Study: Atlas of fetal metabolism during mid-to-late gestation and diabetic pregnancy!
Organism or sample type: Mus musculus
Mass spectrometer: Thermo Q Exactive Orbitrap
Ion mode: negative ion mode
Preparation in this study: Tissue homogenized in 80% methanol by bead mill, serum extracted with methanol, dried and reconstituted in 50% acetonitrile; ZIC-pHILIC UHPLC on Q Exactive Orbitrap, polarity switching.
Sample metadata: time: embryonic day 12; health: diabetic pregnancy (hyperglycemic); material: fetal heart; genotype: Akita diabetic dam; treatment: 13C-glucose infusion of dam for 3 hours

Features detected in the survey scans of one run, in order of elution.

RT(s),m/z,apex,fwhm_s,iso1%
468,286.0724,9.2e4,24,-
468,286.1115,8.9e4,28,-
468,282.0281,8.6e4,31,-
468,272.0883,5.8e4,31,-
468,306.0940,5.6e4,21,-
468,306.1337,5.2e4,28,-
468,292.0966,4.5e4,18,-
468,310.1041,4.1e4,19,-
468,292.1336,4.0e4,24,-
468,309.1010,3.8e4,12,-
468,386.1292,3.5e4,19,-
468,155.0642,3.3e4,56,-
468,302.0985,3.1e4,12,-
468,285.9926,3.0e4,18,-
468,454.1253,2.8e4,18,-
468,127.0385,1.8e4,22,-
471,475.1447,1.4e5,22,-
471,104.0612,1.4e5,22,-
471,173.0077,1.4e5,75,-
471,204.0501,1.2e5,25,-
471,148.0448,1.0e5,15,-
471,146.0366,9.9e4,25,-
471,146.0560,9.8e4,21,-
471,147.0539,8.3e4,16,-
471,294.1012,8.1e4,18,-
471,162.9565,7.6e4,923,-
471,146.0350,6.9e4,25,-
471,146.0672,5.5e4,25,-
471,148.0306,5.4e4,22,-
471,357.1326,5.4e4,31,-
471,170.0330,5.3e4,28,-
471,152.0006,5.0e4,28,-
471,146.0167,4.7e4,28,-
471,472.1344,4.4e4,22,-
471,148.0035,4.4e4,24,-
471,361.1004,4.3e4,12,-
471,296.1078,4.3e4,24,-
471,148.0995,4.2e4,22,-
471,191.0654,3.8e4,15,-
471,106.0405,3.6e4,18,-
471,107.0439,3.6e4,22,-
471,182.0446,3.6e4,18,-
471,105.0178,3.2e4,126,-
471,359.1395,2.6e4,25,-
474,201.0586,1.8e5,22,-
474,202.0620,1.6e5,22,-
474,168.0265,1.5e5,31,-
474,200.0680,1.3e5,22,-
474,175.0234,1.3e5,22,22
474,397.1132,9.5e4,19,-
474,295.1045,9.4e4,21,-
474,315.0800,9.1e4,28,-
474,182.9904,8.9e4,206,-
474,258.0377,8.8e4,19,-
474,316.0831,6.4e4,25,-
474,317.0867,6.4e4,25,-
474,149.0482,5.3e4,25,-
474,351.0927,5.2e4,25,-
474,477.1666,4.5e4,16,-
474,105.0646,4.3e4,15,-
474,189.0392,4.2e4,66,-
474,652.1900,3.8e4,16,-
474,156.0653,3.5e4,37,-
474,182.9286,3.5e4,159,-
474,304.1141,3.4e4,25,-
474,218.0296,3.3e4,53,-
474,498.1463,2.9e4,21,-
474,349.1191,2.9e4,35,-
474,223.0272,2.6e4,35,-
474,72.0076,2.6e4,28,-
474,217.0132,2.4e4,25,-
474,287.1001,1.8e4,12,-
477,87.0072,2.0e5,16,-
477,168.0417,1.8e5,22,-
477,427.1236,1.6e5,19,-
477,228.0632,1.3e5,19,-
477,132.0229,1.3e5,19,-
477,280.0348,1.2e5,19,-
477,95.9603,1.1e5,22,-
477,146.0694,9.6e4,19,-
477,148.0452,9.0e4,19,-
477,659.2292,8.5e4,16,-
477,182.9545,8.1e4,85,-
477,99.0071,7.3e4,15,-
477,476.1633,7.1e4,22,-
477,365.1236,6.9e4,19,-
477,660.2323,6.9e4,13,-
477,661.2357,6.6e4,16,59
477,146.0298,6.4e4,21,-
477,169.0296,5.8e4,31,-
477,478.1700,5.8e4,19,-
477,226.0476,5.5e4,19,-
477,203.0653,5.5e4,22,-
477,98.9723,5.4e4,22,-
477,144.0652,4.5e4,43,-
477,242.0788,3.9e4,19,-
477,247.0926,3.7e4,31,-
477,96.9561,3.5e4,22,-
477,154.0259,3.4e4,22,-
477,134.0293,3.3e4,22,-
477,358.1359,3.2e4,28,-
477,250.0921,2.6e4,12,-
480,267.0715,7.3e4,31,-
480,294.0505,6.8e4,19,-
480,133.0274,6.5e4,16,-
480,343.0898,5.8e4,19,-
480,133.0480,5.5e4,16,-
480,183.0291,4.9e4,31,-
480,646.2163,4.8e4,16,-
480,134.0527,4.8e4,25,-
480,132.0214,4.7e4,16,-
480,244.0136,4.4e4,31,-
480,318.0901,3.9e4,16,-
480,217.0819,3.8e4,37,-
480,462.1478,3.8e4,13,-
480,213.0157,3.5e4,25,-
480,245.0553,3.1e4,25,-
480,279.0822,2.7e4,13,-
480,266.0404,2.6e4,22,-
483,174.0473,1.7e5,22,-
483,156.0287,1.2e5,25,-
483,174.1014,6.7e4,19,-
483,321.0862,6.2e4,29,-
483,132.0071,6.0e4,19,-
483,174.0068,5.3e4,16,-
483,645.2135,5.1e4,13,-
483,180.9508,4.2e4,31,-
483,647.2209,4.2e4,13,-
486,334.1245,1.6e5,22,18
486,316.0985,1.5e5,19,-
486,116.0055,1.3e5,25,-
486,178.0530,1.3e5,22,-
486,301.0643,1.2e5,19,-
486,175.0365,1.0e5,22,-
486,131.0811,8.9e4,19,-
486,317.1018,8.1e4,19,-
486,302.0676,8.0e4,19,-
486,115.0215,6.6e4,22,-
486,303.0710,5.9e4,19,-
486,357.1055,4.9e4,13,-
486,304.0745,4.3e4,19,-
486,490.1415,3.5e4,31,-
486,318.1050,3.4e4,16,-
486,631.1970,3.3e4,13,-
486,116.0249,3.0e4,22,-
486,127.0750,1.7e4,647,-
490,174.0663,1.5e5,19,-
490,89.0423,9.8e4,25,-
490,132.0329,9.8e4,25,-
490,174.0457,9.6e4,22,-
490,173.9786,7.7e4,16,-
490,174.0716,7.5e4,19,-
490,132.0393,6.7e4,19,-
490,132.0354,6.3e4,25,-
490,448.1324,5.9e4,13,-
490,132.0188,5.8e4,16,-
490,337.0772,5.8e4,22,37
490,132.0427,5.6e4,19,-
490,191.0089,5.5e4,16,-
490,117.0089,5.4e4,25,-
490,134.0300,5.0e4,19,-
490,134.0191,4.8e4,16,-
490,174.0518,4.6e4,19,-
490,330.0625,4.3e4,13,-
490,392.0955,4.2e4,22,-
490,265.0668,4.0e4,16,-
490,278.0509,3.7e4,47,-
490,90.0456,3.4e4,22,-
490,450.1389,3.3e4,13,-
490,283.0972,3.2e4,29,-
490,182.9980,3.2e4,44,-
490,206.0084,3.1e4,44,-
490,134.0397,3.0e4,13,-
490,209.0081,2.8e4,32,-
490,349.0874,2.7e4,13,-
490,129.0218,2.2e4,29,-
490,193.0128,2.1e4,35,-
490,213.1849,2.0e4,92,-
493,366.0664,1.9e5,19,25
493,289.0557,1.7e5,16,-
493,384.0772,1.4e5,19,15
493,300.0480,1.3e5,29,-
493,290.0589,1.0e5,16,-
493,343.1167,8.6e4,19,-
493,329.0594,7.9e4,16,-
493,159.0284,7.5e4,32,-
493,155.0140,7.1e4,22,-
493,374.0845,5.6e4,22,-
493,243.0977,5.6e4,22,-
493,449.1357,4.7e4,13,-
493,191.0260,4.3e4,32,-
493,344.1204,4.1e4,16,-
493,426.1605,3.2e4,13,-
493,345.1235,2.9e4,16,-
493,196.0212,2.0e4,16,-
496,154.0107,1.8e5,22,-
496,99.0073,1.4e5,45,-
496,308.0978,7.5e4,19,-
496,304.0433,7.0e4,16,-
496,191.0275,5.6e4,29,-
496,364.0488,5.3e4,19,-
496,346.0380,5.1e4,16,-
496,147.0349,3.8e4,63,-
496,156.0175,3.8e4,22,-
496,149.0328,3.8e4,44,-
496,397.1286,3.6e4,25,-
496,306.0498,3.4e4,13,-
496,284.0382,3.3e4,13,-
496,474.1455,3.0e4,22,-
496,129.0229,2.7e4,26,-
496,314.1179,2.5e4,16,-
496,260.0226,1.8e4,13,-
496,366.0538,1.5e4,16,-
496,236.1728,1.5e4,45,-
499,186.0394,2.0e5,19,-
499,85.0280,1.7e5,48,-
499,304.0601,1.1e5,19,-
499,274.1038,1.1e5,19,-
499,280.1030,1.0e5,22,-
499,187.0427,7.6e4,19,-
499,83.0124,6.5e4,38,-
499,188.0461,4.8e4,16,-
499,309.1012,4.0e4,19,-
499,208.0453,4.0e4,38,-
499,402.1061,3.8e4,19,-
499,142.0495,3.3e4,63,-
499,310.1044,3.3e4,16,-
499,533.1340,2.8e4,16,-
499,428.0250,2.6e4,16,-
499,194.0032,2.6e4,13,-
499,423.0387,2.5e4,13,-
499,278.5276,2.4e4,19,-
499,209.0640,2.0e4,29,-
499,498.1021,1.9e4,16,-
499,224.0819,1.5e4,22,-
502,381.0431,1.6e5,16,-
502,273.0010,7.7e4,19,-
502,337.0403,5.9e4,29,-
502,355.0508,5.7e4,29,-
502,203.0661,5.4e4,25,-
502,496.0860,5.1e4,16,-
502,191.0112,4.6e4,19,-
502,514.0964,3.4e4,13,-
502,147.0234,2.9e4,13,-
502,366.0416,2.8e4,16,-
502,420.1173,2.7e4,16,-
502,162.0394,2.7e4,79,-
502,409.0421,2.6e4,16,-
502,129.0129,2.6e4,25,-
502,468.1274,2.6e4,25,-
502,551.1451,2.3e4,19,-
502,148.0600,1.2e4,35,-
505,182.9355,9.3e4,153,-
505,291.0115,8.7e4,19,-
505,182.9876,8.2e4,32,-
505,190.9900,6.0e4,32,-
505,229.0821,5.9e4,22,-
505,147.0090,4.7e4,32,-
505,152.9791,4.6e4,22,-
505,424.0361,3.6e4,13,-
505,213.0006,3.5e4,26,-
505,129.0020,3.2e4,32,-
505,184.9322,3.0e4,159,-
505,208.9965,2.6e4,25,-
505,293.0118,2.4e4,22,-
505,789.1382,1.9e4,13,-
505,280.0124,1.7e4,52,-
505,88.0026,1.6e4,156,-
509,258.0376,1.4e5,22,-
509,515.0537,7.4e4,16,-
509,112.0389,7.2e4,51,-
509,533.0643,6.9e4,16,-
509,443.0449,6.3e4,16,-
509,421.1151,5.5e4,16,-
509,191.0455,4.3e4,26,-
509,534.0637,4.2e4,13,-
509,393.0935,4.0e4,19,-
509,222.0068,3.5e4,19,-
509,182.9461,3.0e4,260,-
509,326.0376,2.7e4,13,-
509,427.0522,2.7e4,19,-
509,345.0092,2.2e4,16,-
509,328.0443,1.9e4,16,-
509,259.9836,1.7e4,16,-
509,113.0593,1.7e4,526,-
509,231.9971,1.5e4,13,-
509,188.0188,1.5e4,19,-
512,175.0235,1.9e5,22,-
512,611.0889,1.7e5,16,-
512,382.0370,1.3e5,16,-
512,207.0135,1.2e5,32,-
512,817.1080,1.1e5,16,28
512,178.0336,1.1e5,22,-
512,839.0902,7.8e4,16,-
512,120.9794,6.3e4,19,-
512,248.0403,6.3e4,29,-
512,171.0399,5.6e4,22,-
512,176.0270,5.0e4,22,-
512,130.0608,3.8e4,19,-
512,272.0023,3.5e4,16,-
512,189.0502,3.2e4,29,-
512,177.0305,3.0e4,19,-
512,211.0245,3.0e4,19,-
512,305.0409,2.4e4,19,-
512,115.0490,2.2e4,22,-
512,306.0662,2.1e4,13,-
512,181.0437,2.0e4,16,-
512,243.0865,2.0e4,69,-
512,509.0580,1.9e4,13,-
512,141.0907,1.3e4,29,-
512,125.0230,1.3e4,210,-
515,364.0267,1.8e5,16,-
515,171.9994,1.6e5,19,-
515,628.0546,1.5e5,19,28
515,150.0385,6.2e4,26,-
515,120.0279,5.7e4,22,-
515,260.9928,5.7e4,16,-
515,305.5428,5.3e4,22,-
515,448.1118,4.4e4,29,-
515,616.1478,4.0e4,19,-
515,190.0170,3.7e4,32,-
515,131.0246,2.3e4,29,-
515,385.0613,1.7e4,19,-
515,316.0138,1.4e4,16,-
515,199.0966,1.4e4,590,-
515,127.0499,1.3e4,580,-
518,373.0284,7.5e4,16,-
518,273.0374,6.4e4,19,-
518,102.0627,1.8e4,616,-
518,297.2426,1.1e4,317,-
518,166.0767,1.1e4,29,-
521,351.0464,1.3e5,16,-
521,182.9339,8.2e4,16,-
521,182.9547,7.4e4,52,-
521,139.9908,6.6e4,19,-
521,492.0649,5.2e4,16,-
521,769.0734,5.1e4,16,-
521,464.0461,3.3e4,16,-
521,184.9304,2.7e4,16,-
521,230.9853,1.9e4,164,-
521,354.0197,1.8e4,16,-
521,332.0381,1.8e4,13,-
521,179.0337,1.7e4,13,-
521,261.1490,1.3e4,570,-
521,224.9978,1.2e4,29,-
524,239.0334,1.5e5,23,-
524,122.0233,1.2e5,48,-
524,140.0280,9.6e4,23,-
524,233.0770,6.0e4,26,-
524,539.1476,5.9e4,16,-
524,120.0188,5.9e4,23,-
524,260.0880,5.2e4,26,-
524,219.9771,5.1e4,23,-
524,323.0767,4.3e4,26,-
524,310.0090,3.8e4,16,-
524,350.0487,3.3e4,19,-
524,172.0238,3.3e4,39,-
524,179.9963,3.3e4,19,-
524,253.0493,3.2e4,29,-
524,140.0010,2.8e4,23,-
524,276.0827,2.2e4,13,-
524,167.9958,2.0e4,19,-
524,123.0185,2.0e4,29,-
524,226.9529,1.2e4,32,-
528,422.0489,1.5e5,16,-
528,138.0182,1.3e5,43,-
528,160.0237,8.7e4,16,20
528,563.0670,6.1e4,16,-
528,704.0863,5.2e4,16,-
528,340.9964,4.6e4,23,-
528,177.0393,4.5e4,29,-
528,726.0683,4.3e4,16,-
528,141.0074,3.6e4,23,-
528,201.0506,2.6e4,16,-
528,464.0954,2.1e4,20,-
528,179.0087,2.0e4,16,-
528,447.0941,2.0e4,26,-
528,294.0824,1.9e4,13,-
528,177.9662,1.7e4,20,-
528,246.0246,1.7e4,33,-
528,184.9682,1.7e4,36,-
528,196.0237,1.7e4,20,-
528,187.0598,1.2e4,207,-
531,193.0341,1.8e5,26,9
531,102.0263,1.7e5,20,-
531,347.0386,1.4e5,20,24
531,219.0611,1.4e5,20,-
531,148.0229,1.2e5,20,-
531,585.0504,8.4e4,16,-
531,266.0874,8.1e4,23,-
531,466.0128,7.8e4,23,-
531,140.0046,7.6e4,23,-
531,103.0296,6.9e4,20,-
531,208.0238,6.4e4,20,-
531,492.1170,4.9e4,23,-
531,237.9877,4.3e4,36,-
531,607.0329,4.2e4,20,-
531,149.0263,3.9e4,20,-
531,318.9768,3.9e4,20,-
531,407.1059,3.6e4,20,-
